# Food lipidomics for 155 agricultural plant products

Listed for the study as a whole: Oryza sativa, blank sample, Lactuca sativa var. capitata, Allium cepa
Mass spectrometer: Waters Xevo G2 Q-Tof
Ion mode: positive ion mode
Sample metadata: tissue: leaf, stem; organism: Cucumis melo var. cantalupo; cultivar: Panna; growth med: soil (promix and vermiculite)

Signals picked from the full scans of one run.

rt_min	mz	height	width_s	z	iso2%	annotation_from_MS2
5.10	598.441	1.8e3	13	-	-
5.14	925.528	2.6e3	11	-	-
5.14	624.561	2.1e3	10	-	-
5.15	575.502	1.2e4	9	1	-
5.15	814.630	9.3e3	10	1	13
5.18	885.552	4.9e4	5	1	11
5.18	636.556	2.0e4	7	1	-	DG 36:3, C39H70O5 [M+NH4]+
5.18	850.653	8.6e3	7	-	-
5.18	553.438	5.9e3	12	-	-
5.21	654.601	7.0e3	4	1	-
5.21	571.440	2.0e3	7	-	-
5.25	894.633	9.5e3	9	-	-
5.25	893.869	2.9e3	7	-	-
5.25	893.775	2.0e3	8	-	-
5.26	893.540	9.7e5	9	1	37
5.26	894.435	1.0e4	7	-	-
5.26	896.424	2.6e3	7	-	-
5.28	798.602	7.2e3	14	1	-	PE 40:3, C45H84NO8P [M+H]+
5.28	894.883	3.2e3	5	-	-
5.28	891.516	2.8e3	11	-	-
5.28	893.337	2.1e3	11	-	-
5.30	892.534	1.1e5	8	-	-
5.30	893.435	1.0e4	9	-	-
5.30	570.442	1.0e4	9	1	8
5.32	844.686	7.6e4	8	1	15	C48H93NO10 [M+H]+
5.32	798.597	1.3e4	10	1	-	PE 40:3, C45H84NO8P [M+H]+
5.32	682.633	6.2e3	8	1	-
5.32	908.522	5.6e3	11	1	-
5.32	937.535	5.5e3	13	-	-
5.36	852.670	7.4e4	7	1	18
5.36	538.518	5.2e3	7	-	-
5.36	786.597	3.0e3	28	1	-
5.40	552.431	3.5e4	18	1	-
5.40	685.203	2.7e4	10	1	-
5.40	954.570	8.7e3	10	1	-
5.40	551.500	3.3e3	7	-	-
5.40	788.613	2.1e3	13	-	-
5.43	612.555	1.2e4	8	1	-	C37H74NO5+
5.43	758.569	4.8e3	45	-	-	PC 34:2, C42H80NO8P [M+H]+
5.43	784.581	2.8e3	13	-	-
5.46	826.676	4.2e4	8	1	33
5.46	808.665	7.2e3	10	1	-
5.46	976.736	4.5e3	10	1	16
5.46	993.764	2.5e3	8	-	-
5.46	873.528	1.9e3	8	1	85
5.49	535.428	2.5e4	12	1	11
5.49	749.622	1.4e4	8	-	-
5.49	840.664	9.5e3	6	1	-
5.49	784.657	8.0e3	10	-	-
5.49	545.508	7.6e3	8	-	-
5.49	554.440	4.5e3	19	-	-
5.49	814.631	3.9e3	18	1	-
5.49	577.519	2.7e3	6	-	-
5.49	782.567	2.0e3	16	-	-
5.49	870.623	2.0e3	24	-	-
5.49	757.555	1.9e3	41	-	-
5.49	766.642	1.9e3	8	-	-
5.52	858.701	4.3e4	8	-	-	C49H95NO10 [M+H]+
5.52	860.707	8.0e3	10	-	-
5.52	812.619	7.0e3	6	-	-
5.56	800.616	3.3e4	8	1	7	PE 40:2, C45H86NO8P [M+H]+
5.56	638.572	2.1e4	8	1	-	DG 36:2, C39H72O5 [M+NH4]+
5.56	491.445	6.3e3	6	1	-
5.56	953.592	2.1e3	12	-	-
5.60	893.543	2.2e5	8	1	42
5.60	892.538	1.7e4	12	-	-
5.60	479.446	4.6e3	22	1	-
5.63	866.688	2.5e3	13	-	-
5.66	854.688	1.6e5	8	1	19	C53H92NO7+
5.66	563.504	8.9e3	6	1	-
5.66	640.624	3.9e3	10	-	-
5.66	551.423	3.2e3	25	-	-
5.66	952.742	2.4e3	14	-	-
5.69	652.625	7.8e3	5	1	-
5.69	1072.776	7.8e3	6	-	-
5.69	828.669	5.5e3	6	1	13
5.69	759.572	2.5e3	41	-	-
5.69	873.590	2.5e3	19	-	-
5.71	682.635	1.3e5	5	1	14	C42H83NO5 [M+H]+
5.71	1044.775	6.4e3	9	1	-
5.71	841.694	4.3e3	5	-	-
5.73	978.757	3.2e3	8	1	17
5.73	1002.766	2.3e3	11	1	-
5.73	915.559	2.1e3	12	1	-
5.77	872.719	9.1e4	7	1	18	C50H97NO10 [M+H]+
5.77	826.632	5.5e4	8	1	-	PE 42:3, C47H88NO8P [M+H]+
5.77	710.667	6.8e3	6	-	-
5.77	756.552	3.9e3	34	-	-
5.77	780.549	2.7e3	42	-	-
5.77	664.589	2.4e3	7	-	-
5.77	816.651	2.1e3	9	-	-
5.77	829.645	2.0e3	11	-	-
5.77	784.582	1.9e3	18	1	-
5.80	814.632	7.0e3	7	1	38
5.80	1046.783	2.9e3	11	-	-
5.80	894.700	2.9e3	7	1	-
5.80	1000.760	2.0e3	8	1	-
5.82	843.683	4.3e3	13	1	-
5.82	869.559	3.7e3	7	1	-
5.82	888.573	2.9e3	12	-	-
5.84	614.573	2.4e3	11	-	-
5.86	1052.776	7.1e3	15	1	18
5.86	654.640	3.4e3	8	-	-
5.89	830.687	3.0e4	8	1	19	C51H88O7 [M+NH4]+
5.89	684.649	1.3e4	8	1	-
5.92	758.222	4.3e4	8	1	63
5.92	868.685	4.6e3	13	1	-
5.92	725.696	2.2e3	8	-	-
5.96	856.702	9.0e4	11	-	-	C53H94NO7+
5.96	666.639	6.7e4	11	1	11	C42H84NO4+
5.96	696.649	2.0e4	8	1	-
5.96	858.710	1.6e4	11	-	-
5.96	1046.785	8.8e3	10	1	18
5.96	724.692	2.4e3	12	-	-
5.99	798.640	1.4e4	10	1	15
5.99	859.727	1.8e3	15	-	-
6.03	886.734	1.5e4	6	1	-
6.03	818.683	6.6e3	10	-	-
6.03	841.655	5.2e3	12	1	23
6.06	828.646	5.5e4	9	1	-	PE 42:2, C47H90NO8P [M+H]+
6.06	830.676	2.7e4	8	1	-	C51H92NO7+
6.06	747.606	1.3e4	15	1	15
6.06	824.684	4.8e3	8	-	-
6.06	810.679	1.8e3	9	-	-
6.09	785.654	1.9e3	7	-	-
6.12	784.665	2.5e3	15	-	-
6.14	871.571	1.1e6	9	1	18
6.14	668.655	2.7e4	9	1	-
6.14	844.701	4.4e3	7	1	-
6.14	871.905	4.0e3	7	-	-
6.14	1030.789	2.5e3	9	1	-
6.14	688.494	2.1e3	18	1	-
6.14	1458.948	2.1e3	15	-	-
6.17	832.701	6.1e4	8	1	15	C51H90O7 [M+NH4]+
6.17	1022.786	1.8e4	7	1	-
6.17	591.534	7.1e3	11	1	-
6.17	401.288	4.6e3	9	-	-
6.17	872.430	3.3e3	19	-	-
6.21	711.668	1.8e4	8	1	-
6.21	782.643	1.5e4	8	1	-
6.21	569.433	1.2e4	14	1	8
6.21	680.655	7.6e3	6	-	-
6.21	568.426	7.1e3	12	-	-
6.21	507.477	3.6e3	21	1	7
6.21	165.128	2.9e3	13	-	-
6.24	768.661	1.8e4	6	-	-
6.24	1048.803	5.4e3	10	1	-
6.24	900.754	5.4e3	6	-	-
6.24	870.693	3.6e3	19	-	-
6.28	854.661	1.1e4	8	1	-	PE 44:3, C49H92NO8P [M+H]+
6.28	766.643	6.3e3	12	-	-
6.28	688.489	2.1e3	50	-	-
6.31	858.715	1.5e4	13	1	22
6.31	842.660	8.6e3	7	1	-
6.35	1030.789	5.8e3	6	1	-
6.35	1460.957	3.9e3	10	1	-
6.35	871.700	1.9e3	14	-	-
6.37	884.735	2.1e3	7	1	-
6.37	713.680	1.9e3	11	-	-
6.38	682.669	3.0e3	5	1	-
6.40	648.605	6.8e3	5	1	19
6.42	832.238	4.2e4	5	1	75
6.42	874.266	3.0e3	7	-	-
6.42	873.262	2.9e3	5	-	-
6.44	694.668	1.0e4	6	1	-
6.44	1024.802	4.8e3	7	-	-
6.47	553.438	4.3e4	19	1	9
6.47	491.480	2.6e3	5	-	-
6.49	552.431	1.9e4	15	-	-
6.52	858.699	3.1e3	7	-	-
6.54	856.680	1.0e4	6	1	-	PE 44:2, C49H94NO8P [M+H]+
6.56	782.641	2.7e3	9	1	-
6.57	814.671	9.2e3	5	1	25
6.57	694.637	1.8e3	7	1	-
6.59	1050.819	2.5e3	6	1	-
6.61	1462.978	3.4e3	12	1	39
6.62	696.685	4.7e3	4	1	19
6.66	860.733	6.1e3	6	1	-
6.71	535.508	1.0e4	17	1	-
6.76	552.535	3.0e3	19	-	-
6.76	720.650	4.9e3	5	1	11
6.77	882.693	1.8e3	6	1	-
6.79	870.696	3.0e3	7	1	25
6.82	749.626	2.8e3	6	1	10
6.83	716.670	2.5e4	5	1	-
6.83	807.541	3.4e3	7	-	-
6.83	1464.984	2.1e3	10	1	41
6.84	805.537	2.6e3	6	1	-
6.88	906.260	3.9e4	5	1	72
6.89	947.289	4.4e3	5	1	-
6.89	950.286	2.0e3	6	1	-
6.91	922.683	2.1e3	6	1	-
6.93	864.633	2.7e4	5	1	25
7.00	519.513	1.0e4	5	1	7
7.00	520.514	4.1e3	2	1	-
7.02	884.710	3.3e3	6	1	-
7.03	714.655	3.4e3	4	1	17
7.05	722.664	4.7e3	5	1	15
7.07	855.518	3.7e3	5	1	98
7.07	748.613	2.0e3	7	-	-
7.08	766.649	8.5e3	4	1	-
7.13	812.652	9.5e4	6	1	18
7.13	854.688	1.6e4	7	1	16
7.13	795.626	1.5e4	6	1	24
7.13	853.680	1.3e4	7	-	-
7.13	197.082	7.7e3	6	-	-
7.13	840.678	6.1e3	8	1	-
7.13	901.524	5.2e3	7	1	107
7.13	787.456	2.2e3	7	-	-
7.15	698.585	2.0e4	6	1	11
7.15	789.460	1.8e3	5	-	-
7.18	768.662	1.1e4	6	1	19
7.18	859.534	3.4e3	9	1	-
7.18	857.534	2.6e3	6	-	-
7.18	751.642	1.9e3	9	1	-
7.20	890.720	1.0e5	6	1	22
7.20	931.748	8.5e3	8	-	-
7.20	918.752	4.4e3	4	1	-
7.20	750.628	2.3e3	10	1	-
7.20	896.690	2.0e3	10	-	-
7.22	932.761	1.3e4	6	-	-
7.28	594.478	6.4e3	9	1	-
7.28	563.539	4.5e3	14	1	10
7.31	980.276	3.7e4	5	1	87
7.31	1022.306	4.3e3	4	1	48
7.31	1021.305	3.7e3	4	-	-
7.37	866.726	3.5e3	3	1	-
7.37	866.719	3.0e3	4	1	29
7.38	872.575	2.1e3	44	-	-
7.45	920.762	5.4e3	6	1	-
7.45	897.697	2.6e3	6	1	-
7.47	892.736	1.7e5	6	1	21	TG 54:8, C57H94O6 [M+NH4]+
7.47	934.775	1.9e4	6	1	14
7.47	933.763	1.5e4	6	-	-	C59H101N2O6+
7.47	906.760	2.3e3	7	-	-
7.47	1009.824	2.3e3	5	-	-
7.47	962.782	2.2e3	8	-	-
7.50	784.731	2.5e4	7	1	11
7.50	750.693	2.5e3	7	-	-
7.50	875.608	1.9e3	7	1	-
7.52	547.541	7.1e3	6	-	-
7.57	704.633	1.1e4	6	1	-
7.57	842.721	2.8e3	3	1	17
7.64	537.442	9.4e4	10	1	7
7.64	595.477	2.4e3	8	-	-
7.64	1181.782	1.9e3	8	1	37
7.65	536.436	9.0e4	19	-	-
7.65	535.428	1.8e4	8	-	-
7.65	581.434	1.4e4	10	1	11
7.65	553.439	7.8e3	8	1	7
7.67	654.618	3.5e3	6	1	-
7.67	782.719	2.6e3	8	-	-
7.67	783.718	2.1e3	6	-	-
7.69	868.737	1.2e5	6	1	22	TG 52:6, C55H94O6 [M+NH4]+
7.69	1054.298	3.3e4	6	1	99
7.69	910.774	1.1e4	9	1	-
7.69	909.766	9.3e3	6	-	-
7.69	1096.324	6.4e3	8	1	-
7.69	722.714	5.8e3	6	1	-
7.73	894.754	1.3e5	8	1	23	C57H96O6 [M+NH4]+
7.76	936.794	1.3e4	7	1	18
7.76	935.781	1.1e4	8	-	-
7.76	922.788	4.0e3	8	-	-
7.82	880.725	4.3e3	7	1	-
7.82	994.871	1.9e3	7	1	-
7.84	706.650	4.1e3	8	1	-
7.84	771.605	3.4e3	9	-	-
7.87	766.653	7.6e5	7	1	17
7.87	855.525	2.1e4	9	1	109
7.87	749.626	2.0e4	7	1	-
7.87	808.699	1.2e4	7	1	19
7.87	794.688	5.9e3	7	1	-
7.87	807.680	5.2e3	6	-	-
7.87	844.739	2.8e3	9	1	-
7.87	151.075	2.3e3	7	-	-
7.96	870.758	1.1e5	8	1	20	C55H100NO6+
7.96	912.797	1.4e4	9	-	-
7.96	911.786	1.1e4	10	-	-
7.98	794.721	2.1e3	8	1	-
8.01	896.773	5.9e4	7	1	24	TG 54:6, C57H98O6 [M+NH4]+
8.03	938.814	7.9e3	8	1	-
8.03	937.801	5.4e3	9	-	-
8.03	924.809	2.7e3	9	1	-
8.03	901.726	1.8e3	8	-	-
8.08	1129.323	2.8e4	7	1	73
8.08	1128.322	2.4e4	7	-	-
8.08	1170.350	3.2e3	5	1	73
8.08	754.728	2.8e3	7	-	-
8.08	1169.352	2.5e3	7	-	-
8.10	658.614	2.8e3	4	1	-
8.13	820.746	1.8e3	7	1	-
8.13	922.787	2.7e3	6	1	-
8.16	704.637	3.4e3	4	-	-
8.16	409.383	3.4e3	6	1	-
8.16	846.764	3.3e3	2	-	-	TG 50:3, C53H96O6 [M+NH4]+
8.17	682.650	9.0e3	4	1	20
8.18	705.635	2.0e3	8	1	-
8.18	808.749	1.9e3	7	1	31
8.18	391.284	1.9e3	11	1	-
8.18	884.771	2.4e3	4	1	-
8.18	808.739	2.3e3	5	1	-
8.22	846.757	2.2e4	6	1	18	TG 50:3, C53H96O6 [M+NH4]+
8.22	888.796	4.1e3	5	1	14
8.22	887.782	3.0e3	6	-	-
8.25	877.731	2.3e3	6	1	-
8.26	872.772	5.8e4	6	1	20
8.26	913.798	5.8e3	6	-	-
8.28	914.811	1.0e4	6	1	20
8.28	942.821	2.3e3	6	1	15
8.30	871.572	1.9e3	50	-	-
8.33	898.785	2.7e4	10	1	27	TG 54:5, C57H100O6 [M+NH4]+
8.33	940.829	4.9e3	9	1	-
8.34	939.814	3.8e3	8	-	-
8.34	796.739	3.2e3	10	1	18
8.40	926.816	2.2e3	8	-	-
8.41	704.633	4.0e3	5	1	-
8.41	409.380	2.9e3	4	1	-
8.44	1202.338	1.9e4	5	1	-
8.44	822.755	2.9e3	8	1	-
8.44	924.805	2.2e3	5	1	-
8.45	994.859	4.0e3	7	1	34
8.45	1243.364	2.8e3	5	1	104
8.50	810.756	2.2e3	13	-	-
8.51	890.812	3.7e3	5	1	-
8.51	848.769	1.8e4	5	1	23	TG 50:2, C53H98O6 [M+NH4]+
8.51	889.794	2.6e3	5	-	-
8.52	782.760	3.3e3	6	1	17
8.57	874.784	2.0e4	7	1	19	C55H104NO6+
8.57	915.817	2.5e3	6	-	-
8.58	916.814	2.9e3	6	1	31
8.59	686.642	2.5e3	6	-	-
8.62	690.617	4.8e3	5	1	13
8.62	836.769	2.0e3	9	1	-
8.66	994.858	2.1e3	6	1	26
8.68	942.840	2.7e3	10	1	-
8.71	900.800	1.3e4	10	1	23	C57H106NO6+
8.71	941.826	2.0e3	8	-	-
8.74	409.382	9.9e3	5	1	-
8.75	704.632	1.2e4	6	1	20
8.78	824.769	5.6e3	7	1	17
8.81	1277.355	1.5e4	6	1	81
8.81	1276.354	1.2e4	6	-	-
8.81	964.810	9.1e3	8	1	25
8.81	1318.375	2.5e3	5	1	77
8.86	850.782	6.6e3	6	1	23
8.86	926.818	2.5e3	7	1	-
8.86	718.647	1.8e3	4	-	-
8.87	1022.891	2.5e3	5	-	-
8.87	1006.848	2.1e3	9	-	-
8.91	545.509	2.7e3	4	-	-
8.92	545.504	2.4e3	3	1	-
8.92	878.808	2.0e3	9	-	-
8.92	790.741	7.6e3	5	1	-
8.94	876.799	1.0e4	8	1	-	C55H106NO6+
8.94	712.680	4.5e3	5	1	-
8.97	391.283	2.0e3	56	1	-
8.98	423.398	5.4e3	6	-	-
8.98	719.653	3.8e3	7	1	13
8.98	810.786	3.5e3	6	1	-
8.98	675.608	2.2e3	6	-	-
8.98	693.636	4.2e3	7	-	-
8.99	904.821	1.9e3	7	-	-
9.00	692.632	7.5e3	7	-	-
9.00	718.648	7.0e3	8	-	-
9.02	902.814	6.8e3	8	1	-
9.03	832.773	1.8e3	4	-	-
9.04	545.507	9.9e3	5	-	-
9.06	546.511	3.8e3	5	1	-
9.06	719.645	2.2e3	3	-	-
9.07	832.782	2.0e3	6	-	-
9.07	410.385	2.5e3	4	-	-
9.08	409.382	6.8e3	6	-	-
9.11	410.387	1.8e3	4	-	-
9.12	706.646	1.8e3	4	1	-
9.18	1351.372	1.1e4	6	1	92
9.18	1350.373	8.1e3	7	-	-
9.21	978.862	2.7e3	5	-	-
9.26	1020.879	1.8e3	6	1	45
9.27	1020.864	2.6e3	3	-	-
9.27	994.847	9.4e3	7	1	7
9.27	852.799	2.1e3	5	-	-
9.28	1033.867	7.1e3	6	1	-
9.30	992.840	3.5e4	9	1	-
9.30	747.606	2.4e3	7	1	-
9.32	878.814	3.2e3	5	1	25
9.33	831.717	4.9e3	5	1	19
9.33	431.352	2.3e3	6	-	-
9.33	954.851	2.1e3	6	1	-
9.33	995.860	2.0e3	5	-	-
9.39	688.489	2.5e3	11	-	-
9.39	720.665	2.4e3	4	-	-
9.39	694.649	4.4e3	6	1	18
9.39	391.283	1.8e3	17	1	-
9.41	409.382	6.2e3	9	1	-
9.41	423.395	2.1e3	3	-	-
9.41	545.506	2.2e3	4	-	-
9.42	818.772	7.0e3	4	1	23
9.42	904.830	2.6e3	7	1	27
9.42	410.386	2.0e3	6	-	-
9.43	871.572	5.7e3	3	1	15
